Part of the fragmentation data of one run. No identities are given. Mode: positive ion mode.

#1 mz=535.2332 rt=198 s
BEGIN PEAKS
533.2962=79
533.2316=100
521.3583=24
520.3660=55
519.3559=19
518.3483=54
517.2428=21
489.2231=21
475.2360=21
455.2071=21
417.2133=25
415.2084=18
392.1614=24
361.1655=22
319.1581=22
315.1495=41
297.0923=18
291.1603=20
236.1480=87
224.0674=18
161.1358=23
145.0636=20
END PEAKS

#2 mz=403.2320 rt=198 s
BEGIN PEAKS
401.2220=100
401.1620=19
373.1584=24
355.0930=18
343.2227=24
326.1057=19
309.1392=19
289.1093=28
275.1308=20
261.1453=22
251.1741=30
225.1381=19
223.1002=32
203.1089=19
202.0749=18
198.1112=20
177.0920=33
175.1113=23
171.1155=30
165.0177=19
133.0712=30
107.0834=19
END PEAKS

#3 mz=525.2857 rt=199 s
BEGIN PEAKS
523.2833=41
522.2736=18
511.3409=27
510.3441=100
495.3546=25
494.3464=46
492.3403=31
441.2637=17
440.2627=21
400.2290=25
391.2322=22
347.2042=28
290.1606=35
289.1605=23
236.1489=60
197.0930=21
175.1311=19
163.0721=18
161.1145=29
151.0765=17
147.1009=18
103.0752=17
END PEAKS

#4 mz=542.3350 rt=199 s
BEGIN PEAKS
540.3312=30
525.3265=32
521.3747=30
505.2243=26
452.1808=22
405.2472=31
373.1864=34
333.1896=42
329.1571=48
304.1281=23
303.1812=30
302.1149=22
281.1421=39
241.1402=46
219.1654=46
205.1455=23
203.1062=25
175.1114=39
174.0569=22
161.1171=100
147.1201=23
103.0757=47
END PEAKS

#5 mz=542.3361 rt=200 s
BEGIN PEAKS
540.2863=17
539.2698=45
525.3209=22
522.3768=26
521.3723=23
391.2348=39
373.1873=34
347.2066=53
334.2020=19
333.1924=47
329.1611=26
315.1407=21
303.1804=25
299.1813=31
289.1608=27
219.1586=67
175.1313=61
162.1206=16
161.1175=100
147.0987=26
117.0893=50
103.0756=38
END PEAKS

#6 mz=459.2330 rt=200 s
BEGIN PEAKS
457.2424=100
415.2046=52
408.8202=27
399.2168=48
389.8552=32
343.1753=45
321.1506=31
317.1757=29
310.1897=27
305.1420=27
297.1470=25
289.1484=26
287.1257=40
285.1646=40
283.1374=28
265.1127=26
257.1182=33
219.0256=25
207.0818=26
177.1317=27
157.0965=27
145.1011=62
END PEAKS

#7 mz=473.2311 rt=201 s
BEGIN PEAKS
471.1970=44
470.1955=36
430.1953=40
427.2064=34
399.2121=44
321.1577=42
310.0810=33
307.2070=34
279.1235=48
267.1385=35
260.1239=32
259.1307=100
255.1483=36
235.0958=38
223.1120=31
210.0843=38
192.1040=37
171.1180=42
169.0469=33
160.0839=31
143.0809=33
137.0655=33
END PEAKS

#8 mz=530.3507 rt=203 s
BEGIN PEAKS
528.3521=31
514.2303=11
513.3654=17
512.3585=45
511.3424=18
510.3433=35
497.3617=10
496.3606=27
495.3507=21
494.3486=52
492.3340=17
470.1897=13
442.2809=11
402.2503=12
400.2329=28
360.2046=18
290.1618=22
237.1524=27
236.1494=100
234.1371=22
161.1145=12
131.0915=11
END PEAKS

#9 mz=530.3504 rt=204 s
BEGIN PEAKS
528.3594=32
513.3575=39
512.3577=73
511.3404=24
510.3447=40
497.3602=17
496.3620=40
495.3519=21
494.3455=28
492.3372=19
442.2814=21
425.2795=11
403.2552=12
402.2473=18
400.2338=15
360.2026=19
291.1661=19
290.1607=42
237.1576=15
236.1481=100
200.1257=12
107.0833=13
END PEAKS

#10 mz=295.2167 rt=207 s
BEGIN PEAKS
293.2401=92
293.2040=30
293.1705=26
277.2162=28
276.2141=23
275.1984=26
272.1116=19
251.1251=24
234.1150=18
233.1194=27
229.1537=22
216.8920=19
209.0909=18
187.1188=20
164.1174=17
161.0570=19
160.1321=100
146.0957=19
137.0236=19
135.0710=22
123.0462=17
102.0908=49
END PEAKS

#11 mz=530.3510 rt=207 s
BEGIN PEAKS
528.3495=14
513.3639=23
512.3564=45
511.3502=9
510.3403=29
498.3826=8
496.3586=22
495.3548=7
494.3396=21
492.3283=11
443.2687=7
403.2549=10
402.2471=14
400.2335=8
361.2106=13
360.2021=17
332.2032=8
290.1576=12
237.1554=8
236.1488=100
200.1242=9
162.1160=10
END PEAKS

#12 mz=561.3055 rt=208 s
BEGIN PEAKS
559.2702=40
558.2565=40
545.3622=28
524.5200=28
511.2277=29
447.2396=40
401.2135=29
388.1998=27
387.1981=65
343.1717=60
329.1593=100
300.1902=33
300.1661=27
261.1513=31
255.1620=35
241.1401=66
236.1496=42
197.1083=34
175.1153=32
149.0914=29
131.0901=27
105.8571=28
END PEAKS

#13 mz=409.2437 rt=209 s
BEGIN PEAKS
407.2121=91
391.2463=59
377.2345=48
365.1947=100
337.1657=54
308.1454=48
301.1186=48
297.1465=52
292.1929=45
263.1360=54
247.1042=45
235.1424=45
221.1628=45
210.1485=47
207.1364=59
181.1240=51
146.1030=54
143.0877=45
135.0803=62
119.0840=75
97.0686=45
95.0459=48
END PEAKS

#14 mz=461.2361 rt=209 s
BEGIN PEAKS
459.2355=100
440.2864=13
417.2148=14
399.2043=11
395.0309=9
367.1828=10
348.1956=9
345.2014=14
338.2227=12
307.1646=10
293.2212=10
275.1404=9
263.1230=9
257.1136=13
234.0907=9
225.0420=9
187.1488=9
181.0598=9
144.0924=9
143.1115=10
135.0803=11
130.0758=9
END PEAKS

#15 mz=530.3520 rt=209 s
BEGIN PEAKS
528.3472=43
513.3585=22
512.3555=80
511.3484=18
510.3439=35
498.3829=15
497.3589=22
496.3607=40
495.3521=18
494.3472=51
442.2707=15
429.1537=14
402.2443=15
360.2004=28
342.2001=17
318.1908=16
290.1560=19
237.1499=23
236.1465=100
219.0664=16
171.0656=18
162.1123=17
END PEAKS

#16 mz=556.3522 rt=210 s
BEGIN PEAKS
554.3656=67
553.3491=47
538.3618=57
536.3602=79
522.3671=44
520.3636=95
518.3503=43
507.2869=41
405.2481=62
385.2515=56
347.2035=45
343.1689=42
290.1537=38
250.1044=41
247.1327=50
241.1424=65
236.1501=100
219.1758=53
183.0992=47
175.1328=51
161.1152=42
117.0904=51
END PEAKS

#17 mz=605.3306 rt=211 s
BEGIN PEAKS
603.2990=100
602.2808=30
511.2691=28
443.2485=23
431.1603=24
399.2155=24
387.2002=48
364.1578=28
315.1360=38
304.0749=23
299.1818=24
299.0883=28
277.1349=23
269.1622=24
256.0469=22
255.1624=24
255.1020=23
241.1407=38
225.0752=25
169.0907=22
165.0547=24
155.0254=34
END PEAKS

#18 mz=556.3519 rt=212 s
BEGIN PEAKS
554.3672=33
540.3489=33
538.3658=44
537.3531=28
536.3538=64
520.3713=28
445.2391=31
411.2666=29
406.2628=40
401.2194=54
388.2303=38
387.2001=47
343.1759=46
329.1536=28
303.1791=78
255.1602=50
241.1432=74
236.1507=100
219.1567=54
175.1330=61
161.1149=76
103.0762=46
END PEAKS

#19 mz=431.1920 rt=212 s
BEGIN PEAKS
429.1906=100
387.2223=35
385.6621=24
385.1607=31
375.2204=23
365.2251=31
319.1507=30
316.1241=23
307.1618=22
305.2082=36
301.1424=28
283.1476=23
277.1435=23
265.1776=23
258.0957=22
233.0805=31
224.1240=25
207.0991=23
173.0902=25
141.0693=25
135.0789=27
107.0834=23
END PEAKS

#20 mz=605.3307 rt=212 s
BEGIN PEAKS
603.2941=56
603.2505=35
602.2419=31
568.7534=31
568.2979=57
509.1344=31
431.2281=40
409.1907=31
388.2011=41
387.1976=73
376.1989=31
373.1801=57
355.1981=33
346.1310=31
330.1589=49
315.1363=46
299.1758=38
281.1552=30
247.1393=32
241.1405=100
227.1283=36
202.0806=38
END PEAKS

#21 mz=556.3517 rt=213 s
BEGIN PEAKS
554.3631=42
536.3549=34
520.3595=42
519.3604=36
445.2418=35
387.1983=77
365.2136=31
362.2293=31
361.2200=55
347.2079=52
343.1758=44
303.1829=43
299.1799=39
290.1594=41
289.1689=32
241.1414=100
236.1504=89
219.1571=59
175.1323=36
161.1203=75
117.0914=52
103.0745=81
END PEAKS

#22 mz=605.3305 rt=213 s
BEGIN PEAKS
489.2649=51
445.2444=55
432.2304=52
431.2235=99
387.2021=100
375.1919=45
374.1872=33
373.2224=35
373.1844=65
338.2611=51
329.1575=63
315.1412=43
299.1815=96
270.1331=35
257.1885=38
255.1617=34
241.1399=50
221.1427=41
215.1231=33
197.1133=36
193.0901=34
154.0755=50
END PEAKS

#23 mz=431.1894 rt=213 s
BEGIN PEAKS
429.2586=100
429.1912=70
399.2558=31
388.2184=29
387.2115=42
372.2272=28
369.1680=37
347.1760=27
343.1775=25
303.1595=51
302.1840=27
301.1388=47
299.1954=26
295.1882=27
277.2214=35
273.1541=31
257.1129=43
246.1204=25
191.0959=39
191.0672=26
152.0663=26
145.0996=25
END PEAKS

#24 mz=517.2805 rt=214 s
BEGIN PEAKS
514.3789=31
459.2244=37
401.2133=72
343.1736=100
335.6627=33
317.1333=46
297.1507=32
292.0984=33
267.2298=30
264.1351=33
256.1635=31
255.1651=34
253.1227=51
249.1520=34
245.1535=30
225.0413=38
207.1421=31
197.1153=42
185.0615=32
180.0841=72
177.0774=32
109.0654=31
END PEAKS

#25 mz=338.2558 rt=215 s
BEGIN PEAKS
336.1862=26
336.1448=22
323.2576=52
323.2196=25
323.1508=19
297.1966=19
293.2137=20
291.1566=19
277.2139=100
273.1933=19
265.0720=26
258.2841=30
208.1226=20
199.1337=27
199.0618=20
195.1380=25
184.2040=19
163.1859=21
155.1073=30
133.1046=34
131.0835=25
113.0937=20
END PEAKS

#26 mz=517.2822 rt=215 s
BEGIN PEAKS
514.3704=69
500.2081=57
483.7016=41
417.2326=46
413.1914=41
401.2170=77
399.2434=47
360.2000=43
357.2266=64
344.1806=58
343.1708=100
299.1503=40
277.1000=48
241.1437=40
225.0901=44
216.0976=47
215.1286=57
193.1203=43
169.0519=53
150.9516=43
107.0882=44
97.1002=45
END PEAKS

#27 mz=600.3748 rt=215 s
BEGIN PEAKS
489.2838=42
471.2213=39
459.1939=37
437.2522=48
433.3201=47
431.2254=49
406.2567=41
405.2104=38
387.2032=55
385.2202=35
373.1825=40
347.2074=56
329.1602=78
313.2108=73
299.1847=100
283.1090=35
275.1296=39
219.1574=49
209.1143=35
206.0748=35
118.0948=35
117.0922=91
END PEAKS

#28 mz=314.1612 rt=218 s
BEGIN PEAKS
299.1704=4
298.2744=26
282.2546=8
281.2469=15
280.2623=7
263.2418=12
245.2261=4
239.1627=100
237.1428=5
205.0304=5
185.1533=4
173.9516=5
159.1158=4
145.1018=5
140.1064=4
137.1343=5
133.1005=6
123.9111=5
123.1170=7
121.0960=6
113.0627=5
107.0873=5
END PEAKS

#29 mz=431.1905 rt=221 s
BEGIN PEAKS
429.2595=40
429.1912=25
415.2127=19
385.2588=14
385.2119=19
327.1661=14
324.6942=15
323.7231=14
304.1515=13
302.1556=14
299.1259=15
239.1642=13
239.0619=14
225.0331=13
217.1797=22
214.1283=15
209.1170=13
200.9924=13
157.0988=13
149.0939=22
129.1273=100
111.1166=48
END PEAKS

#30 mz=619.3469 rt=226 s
BEGIN PEAKS
617.4579=35
617.3181=96
502.7285=37
475.2582=41
461.1667=37
459.8044=39
445.2483=57
429.8104=36
427.2108=35
402.2358=52
401.2207=48
388.1947=49
387.1937=100
343.1661=44
335.2179=35
329.1615=41
317.1545=34
246.1203=34
241.1439=58
235.1429=38
189.0883=37
174.0673=35
END PEAKS

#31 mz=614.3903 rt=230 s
BEGIN PEAKS
611.2951=58
597.3727=57
553.2339=56
505.2123=56
445.2358=100
419.2897=59
417.2560=88
401.2173=76
399.1901=64
387.1997=71
361.2212=73
299.1797=71
291.1329=55
261.1579=63
255.1243=59
219.1588=82
197.1123=56
184.1285=60
161.1149=76
145.0643=65
143.0903=57
117.0893=76
END PEAKS

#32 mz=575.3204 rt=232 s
BEGIN PEAKS
562.3751=41
467.2382=45
440.9014=45
430.1982=37
403.2381=41
393.2143=43
378.1287=39
358.2049=45
357.8095=46
357.2052=100
350.9573=37
308.1356=47
304.1139=40
302.0766=38
289.0620=42
271.0955=43
259.1582=38
257.1661=41
239.1577=80
207.0561=42
201.0972=50
199.0788=45
END PEAKS

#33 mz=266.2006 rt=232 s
BEGIN PEAKS
249.0327=35
247.1752=35
246.1829=31
245.1646=38
241.8369=32
236.1501=100
232.0679=31
229.1153=31
227.1584=39
225.1084=40
225.0725=31
207.0935=33
195.1087=41
190.1013=35
162.9929=31
159.0082=33
157.0193=31
145.0185=32
139.0744=32
119.0832=31
93.0717=34
91.0552=39
END PEAKS

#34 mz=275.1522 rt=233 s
BEGIN PEAKS
273.2557=25
273.1677=7
263.1012=15
245.1600=100
236.1544=46
233.0703=17
231.1320=7
219.0406=7
215.0472=8
210.1387=16
210.1000=8
192.1263=8
190.1068=7
181.0871=7
163.0234=8
145.0182=23
127.0044=21
121.1050=8
111.1162=12
99.0436=8
96.0910=7
64.0808=8
END PEAKS

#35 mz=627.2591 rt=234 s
BEGIN PEAKS
610.2837=35
568.2674=62
568.2349=30
567.2608=100
561.8815=32
507.2240=30
501.2439=31
488.2123=33
413.2662=42
413.1496=30
411.2434=69
410.7139=34
402.1920=30
380.1091=35
349.1776=30
345.0915=30
325.6568=33
239.1101=31
197.1187=30
161.1030=31
160.0413=33
145.0157=32
END PEAKS

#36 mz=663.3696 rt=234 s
BEGIN PEAKS
659.4518=68
497.0910=68
484.1883=82
483.2778=70
431.2179=82
427.0794=78
413.6675=92
405.2470=80
387.1973=99
373.1888=72
365.2225=73
351.1439=85
339.1627=68
300.1497=100
297.1129=78
277.0988=77
259.1488=69
257.1343=73
257.0725=96
234.0640=68
227.1164=69
144.0443=76
END PEAKS

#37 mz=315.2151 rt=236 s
BEGIN PEAKS
296.6844=4
240.1676=14
239.1615=100
237.1438=5
209.1866=4
179.0068=4
142.0829=4
100.9996=4
END PEAKS

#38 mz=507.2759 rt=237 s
BEGIN PEAKS
505.3235=6
505.2752=8
504.2332=5
490.8934=4
463.2723=5
431.7150=4
429.2293=4
415.1263=5
385.7484=5
319.2103=5
271.0860=4
269.0746=4
267.2119=11
266.2086=100
263.1304=4
235.0995=4
221.1162=4
216.1987=5
208.9824=5
205.1250=4
195.1143=7
177.0975=4
END PEAKS

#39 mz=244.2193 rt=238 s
BEGIN PEAKS
242.2842=5
233.0905=6
228.2032=15
227.2013=100
226.2146=19
225.1129=5
215.0938=6
203.0975=5
184.9585=5
183.1735=35
175.0744=6
167.0688=5
160.9867=5
154.0656=6
149.1282=8
141.1165=5
135.0806=5
133.0987=5
130.9218=6
123.1158=10
109.0992=12
101.0001=5
END PEAKS

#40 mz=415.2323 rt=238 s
BEGIN PEAKS
413.2613=100
413.1999=66
372.1003=33
369.2381=33
355.1904=51
352.2821=36
335.1304=31
332.0916=35
319.1388=32
288.0984=30
271.1348=30
255.1975=35
221.1899=35
205.1133=30
203.1769=34
191.0710=35
173.0840=47
161.0953=31
137.1004=44
137.0614=33
129.0793=37
127.0715=32
END PEAKS

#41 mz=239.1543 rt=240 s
BEGIN PEAKS
237.1827=15
237.1490=100
237.1084=33
223.0851=16
221.0773=15
217.0419=17
211.0354=20
207.0989=17
204.0628=16
195.9460=17
185.1452=15
178.0519=21
173.0525=19
169.0877=15
163.0740=18
162.9728=22
161.1002=17
147.0791=19
145.0994=17
143.0498=15
138.9639=15
119.0874=17
END PEAKS

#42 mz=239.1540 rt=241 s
BEGIN PEAKS
237.1464=100
237.1139=12
221.0449=13
208.9332=16
207.1105=12
201.0831=15
197.9767=13
197.0844=18
194.0758=17
191.1040=15
180.9808=27
177.1688=12
172.9793=14
159.9681=15
152.0662=13
146.0576=14
138.1300=13
135.0783=13
122.0661=15
121.0392=17
113.0946=12
113.0290=12
END PEAKS

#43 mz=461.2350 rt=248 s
BEGIN PEAKS
459.2352=100
449.2101=11
430.2436=12
415.2413=18
414.2098=11
402.2462=18
401.2285=13
393.2523=20
392.2558=11
383.2493=11
383.2120=19
376.8951=14
334.1110=10
293.1536=10
275.1260=12
258.1175=14
257.1217=12
240.0881=10
226.9753=10
189.0325=12
135.0835=12
131.0334=11
END PEAKS

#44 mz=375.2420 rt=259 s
BEGIN PEAKS
373.1948=20
357.2428=35
305.1663=18
301.2168=22
285.2213=44
284.2332=18
284.2050=21
283.2062=100
267.2074=25
266.2075=19
265.1926=27
241.1957=18
213.1598=24
199.1464=23
185.1315=32
181.1030=23
171.1175=31
163.0332=18
161.1304=29
161.1041=20
143.0831=25
131.0860=32
END PEAKS

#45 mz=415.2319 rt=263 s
BEGIN PEAKS
413.2678=100
412.3407=31
403.2142=31
367.2408=39
367.1836=30
356.8841=30
349.7094=32
349.1477=32
345.1615=28
301.1627=51
301.1383=41
282.0302=39
272.2338=36
263.2463=28
263.1139=28
259.0974=28
213.1310=27
210.1345=30
139.1118=28
137.0538=27
127.1488=30
105.0685=29
END PEAKS

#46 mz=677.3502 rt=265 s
BEGIN PEAKS
659.3091=47
657.2207=40
635.3196=56
577.1857=43
533.7600=44
524.7543=50
516.3291=87
515.3193=100
424.0375=55
390.2566=40
387.2000=59
323.1442=48
315.2014=47
313.2012=58
217.0482=43
210.0569=45
192.9465=44
191.1098=45
187.1168=43
183.1121=45
173.1497=43
123.0761=40
END PEAKS

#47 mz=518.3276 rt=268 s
BEGIN PEAKS
498.4977=43
467.7455=42
465.1751=37
434.2152=35
431.2754=100
374.0488=37
370.6617=41
347.1919=45
339.1848=47
314.1733=33
302.2146=36
284.1628=34
260.2195=40
237.9280=35
237.1428=34
236.1479=67
195.1417=38
194.1227=38
188.1452=44
187.1245=42
134.9995=35
127.1442=34
END PEAKS

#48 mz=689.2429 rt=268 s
BEGIN PEAKS
687.2657=65
656.7958=53
630.2379=100
629.2348=73
595.2453=54
592.2634=48
568.2679=97
511.1429=51
461.1961=46
438.2430=45
400.1822=52
395.2370=48
335.1118=49
316.2403=53
281.1014=47
259.0939=56
247.1733=61
243.1349=46
233.0811=45
227.1100=55
201.0829=51
126.0514=43
END PEAKS

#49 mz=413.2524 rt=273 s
BEGIN PEAKS
411.2511=70
411.1688=58
410.2914=100
409.2950=95
409.2570=80
404.7136=66
393.2533=73
383.6942=59
348.8721=67
317.1009=60
313.1512=74
308.2365=57
307.1404=62
304.1760=56
291.1191=58
283.1974=73
263.1283=60
256.0977=57
231.1830=64
218.0075=59
175.0742=62
133.0646=59
END PEAKS

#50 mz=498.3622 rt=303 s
BEGIN PEAKS
496.3404=39
496.2801=30
480.3679=60
468.1975=27
404.2134=24
397.6740=24
397.1583=23
361.9015=22
347.6688=23
326.1664=23
307.1160=26
294.9381=23
277.2111=24
265.1707=21
247.9530=22
236.1475=100
226.9552=48
184.0732=28
183.1171=21
162.1122=21
149.1353=23
138.9849=30
END PEAKS

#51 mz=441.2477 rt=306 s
BEGIN PEAKS
439.3107=66
438.2307=66
401.2276=63
398.2022=100
391.1921=75
385.2358=64
382.6582=79
366.1658=84
357.6964=78
354.0209=97
353.1004=88
329.0338=82
327.1233=67
316.1520=70
308.1843=71
298.2697=64
294.9861=68
263.1880=63
235.0146=66
187.1110=63
165.0956=67
95.0519=62
END PEAKS

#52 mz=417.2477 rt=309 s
BEGIN PEAKS
415.2059=100
414.2664=41
413.2643=56
399.2581=41
371.1816=84
352.2836=42
345.6570=44
330.9862=42
325.2292=45
317.6542=40
315.9681=45
313.1373=40
311.1718=40
285.1266=40
273.1538=43
259.1303=80
228.1160=48
225.1350=43
202.0210=49
164.1509=42
146.0672=41
123.0443=41
END PEAKS

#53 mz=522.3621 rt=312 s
BEGIN PEAKS
520.4225=19
520.3625=63
519.2864=14
504.3725=31
474.3067=15
442.1809=13
433.2916=16
428.2314=14
427.2435=17
414.2624=14
384.2132=16
323.1544=13
265.2487=13
242.2856=13
237.1578=17
236.1494=100
221.0863=12
188.1035=17
183.1172=12
163.0614=15
144.1054=17
125.0948=13
END PEAKS

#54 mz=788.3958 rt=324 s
BEGIN PEAKS
753.2744=64
744.3989=70
724.1693=65
714.4070=65
628.2704=65
616.2466=76
531.3848=71
469.2436=100
467.2553=74
434.2654=76
427.1243=64
342.1362=71
309.1180=64
289.1939=74
270.1100=64
263.1485=67
255.0544=62
254.1335=71
250.2115=62
219.1700=62
161.0952=62
145.1019=70
END PEAKS

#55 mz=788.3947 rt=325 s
BEGIN PEAKS
779.5764=47
750.4095=50
712.7485=51
638.5131=49
595.3947=48
591.7776=44
578.2971=100
551.1827=47
538.2517=44
515.2551=55
445.1405=47
436.1836=49
417.2247=53
348.1740=48
323.2010=45
276.9529=44
276.1387=50
267.1613=50
226.9555=51
221.1573=47
163.0681=59
135.0852=55
END PEAKS

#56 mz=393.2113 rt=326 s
BEGIN PEAKS
390.7795=37
377.2756=40
359.2195=48
331.8706=44
307.1515=36
306.9108=36
305.1770=43
302.1045=37
277.2182=35
277.1850=48
275.1664=81
257.1311=40
234.1537=36
208.1028=38
194.1203=52
178.0628=39
165.0933=44
161.1358=42
152.0688=37
150.0460=37
149.0211=100
48.0473=44
END PEAKS

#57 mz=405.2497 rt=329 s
BEGIN PEAKS
403.7139=42
403.2025=100
402.6961=64
377.1813=37
362.2694=33
359.1812=33
347.1314=31
321.6574=31
312.1241=37
292.2140=30
289.0891=32
281.0851=31
280.1350=35
275.1179=31
274.9232=34
239.1147=40
183.0473=36
182.0685=40
142.0639=31
129.0499=31
111.1118=36
109.1049=33
END PEAKS

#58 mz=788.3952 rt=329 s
BEGIN PEAKS
760.4311=25
745.4136=27
744.3929=100
714.3920=37
713.3870=65
685.3815=25
638.3179=33
622.3118=29
578.2976=91
503.2502=40
455.2461=37
434.2650=27
433.2672=28
356.1585=41
END PEAKS

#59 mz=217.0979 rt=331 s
BEGIN PEAKS
215.1235=86
215.0924=81
214.0527=51
214.0061=39
209.0565=56
205.0218=51
198.0520=44
195.0736=90
189.1088=42
187.0890=38
179.1075=46
174.1169=100
167.0909=47
166.9494=48
151.1153=42
150.0261=50
143.0854=38
141.0478=40
134.9994=40
128.0681=54
126.0000=44
111.1166=46
END PEAKS

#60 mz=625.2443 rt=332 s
BEGIN PEAKS
623.3633=74
620.3739=53
610.2489=71
587.3470=96
581.2501=68
576.9124=59
506.2463=57
489.2327=66
424.1435=65
403.1941=59
401.2007=57
394.1501=52
363.1537=55
351.1758=54
334.0892=51
332.8209=51
288.9232=100
264.0832=57
221.1337=61
220.9384=56
213.1426=51
155.0875=59
END PEAKS

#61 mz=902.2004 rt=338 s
BEGIN PEAKS
900.4607=11
900.2330=100
899.4780=10
867.2475=13
866.2469=17
865.2581=25
864.2508=43
841.2171=11
817.7631=9
807.2333=12
806.2299=41
805.2449=24
804.2345=48
788.5150=10
762.2492=21
745.9459=9
739.2049=9
595.0877=10
426.0910=11
424.0982=10
411.0284=9
167.1118=11
END PEAKS

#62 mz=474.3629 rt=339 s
BEGIN PEAKS
472.2374=11
457.3806=11
456.3726=27
441.3403=11
438.2977=11
369.1387=12
362.2427=12
358.2200=12
354.2159=10
313.2678=11
313.0952=16
306.1754=11
273.2198=12
273.1112=14
269.9499=13
248.1727=13
238.1524=11
237.1507=21
236.1508=100
207.1391=11
186.0971=13
131.0699=12
END PEAKS

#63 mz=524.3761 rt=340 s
BEGIN PEAKS
505.3733=14
495.2551=11
468.3270=12
465.2698=11
457.7068=15
426.4581=11
426.2075=13
424.4795=10
354.9165=12
335.1084=10
318.8506=12
307.1929=11
261.0260=12
247.1703=13
237.1524=20
236.1481=100
198.9635=10
183.0337=10
183.0013=15
144.0991=9
124.1261=11
107.0894=14
END PEAKS

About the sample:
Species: Cyanobacteria
Acquired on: maXis
Study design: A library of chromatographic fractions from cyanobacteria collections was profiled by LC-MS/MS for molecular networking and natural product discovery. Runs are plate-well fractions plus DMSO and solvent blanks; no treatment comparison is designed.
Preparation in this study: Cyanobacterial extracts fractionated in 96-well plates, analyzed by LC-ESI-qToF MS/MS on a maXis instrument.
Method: LC-ESI-qToF MS/MS, maXis
Study: Cyanobacteria
